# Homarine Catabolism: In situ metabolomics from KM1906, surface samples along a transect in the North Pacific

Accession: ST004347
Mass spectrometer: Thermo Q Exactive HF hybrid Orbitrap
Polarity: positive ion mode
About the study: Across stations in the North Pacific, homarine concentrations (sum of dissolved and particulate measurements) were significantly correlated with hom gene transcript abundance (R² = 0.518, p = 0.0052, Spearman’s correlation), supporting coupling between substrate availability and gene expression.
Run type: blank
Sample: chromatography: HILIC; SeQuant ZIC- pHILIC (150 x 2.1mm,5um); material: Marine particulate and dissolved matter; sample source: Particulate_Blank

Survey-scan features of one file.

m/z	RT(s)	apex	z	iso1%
88.051	1283	2.8e4	-	-
219.989	1283	2.7e4	-	-
73.077	1283	4.6e4	-	-
227.512	1283	4.6e4	-	-
169.122	1283	2.8e4	-	-
87.092	1283	2.6e4	-	-
85.077	1284	3.4e4	-	-
142.996	1284	2.9e4	-	-
91.029	1284	2.8e4	-	-
93.022	1285	1.0e5	-	-
254.999	1285	3.3e4	-	-
218.003	1286	5.8e4	-	-
543.942	1286	4.7e4	-	-
368.958	1286	3.3e4	-	-
236.953	1286	3.0e4	-	-
102.029	1287	4.4e4	-	-
603.895	1287	3.0e4	-	-
215.164	1287	2.7e4	-	-
104.908	1288	9.0e4	-	-
196.961	1288	3.2e4	-	-
126.021	1288	2.9e4	-	-
98.978	1289	5.7e4	-	-
394.007	1289	4.2e4	-	-
83.536	1290	1.0e5	-	-
80.980	1290	6.8e4	-	-
192.954	1290	4.5e4	-	-
115.956	1290	4.0e4	-	-
143.003	1290	3.7e4	-	-
104.050	1290	3.7e4	-	-
498.917	1290	3.4e4	-	-
371.992	1290	2.8e4	-	-
212.938	1291	4.4e4	-	-
165.064	1292	1.0e5	-	-
354.978	1292	2.6e4	-	-
312.016	1293	2.8e4	-	-
398.968	1293	4.3e4	-	-
99.971	1293	4.3e4	-	-
242.996	1293	3.6e4	-	-
183.994	1293	3.2e4	-	-
604.895	1293	3.2e4	-	-
141.091	1293	3.0e4	-	-
105.034	1293	3.0e4	-	-
159.008	1294	5.6e4	-	-
199.181	1294	4.2e4	-	-
497.919	1294	4.2e4	-	-
175.990	1294	4.1e4	-	-
109.102	1294	3.8e4	-	-
127.017	1294	3.7e4	-	-
174.993	1294	3.5e4	-	-
360.181	1294	2.5e4	-	-
301.952	1294	2.5e4	-	-
353.982	1295	3.9e4	-	-
95.546	1295	3.7e4	-	-
241.999	1295	2.8e4	-	-
285.975	1295	2.6e4	-	-
136.000	1296	4.4e4	-	-
134.964	1296	4.4e4	-	-
121.966	1296	3.5e4	-	-
229.199	1296	3.4e4	-	-
183.036	1296	3.3e4	-	-
188.923	1296	3.0e4	-	-
279.002	1296	2.5e4	-	-
127.073	1297	4.2e4	-	-
71.030	1297	3.8e4	-	-
118.986	1297	3.5e4	-	-
430.959	1297	2.7e4	-	-
144.031	1298	6.7e4	-	-
203.006	1298	2.5e4	-	-
95.086	1299	5.2e4	-	-
199.169	1299	4.7e4	-	-
97.077	1299	2.6e4	-	-
145.028	1300	5.7e4	-	-
228.019	1301	3.5e4	-	-
343.295	1301	3.1e4	-	-
186.961	1301	2.6e4	-	-
135.102	1303	3.9e4	-	-
116.953	1303	3.9e4	-	-
140.016	1303	3.2e4	-	-
104.107	1303	3.0e4	-	-
605.894	1303	2.7e4	-	-
101.028	1303	1.0e5	-	-
83.018	1303	7.5e4	-	-
98.991	1303	4.5e4	-	-
83.039	1303	4.4e4	-	-
201.021	1303	4.1e4	-	-
247.961	1303	4.1e4	-	-
525.896	1303	3.7e4	-	-
159.975	1303	3.5e4	-	-
242.996	1303	3.5e4	-	-
198.149	1303	3.3e4	-	-
523.897	1303	3.1e4	-	-
88.051	1303	2.9e4	-	-
328.978	1304	8.4e4	-	-
289.984	1304	5.0e4	-	-
499.952	1304	3.8e4	-	-
89.060	1304	3.3e4	-	-
122.072	1304	3.2e4	-	-
153.091	1304	2.6e4	-	-
91.029	1304	2.6e4	-	-
142.123	1304	2.5e4	-	-
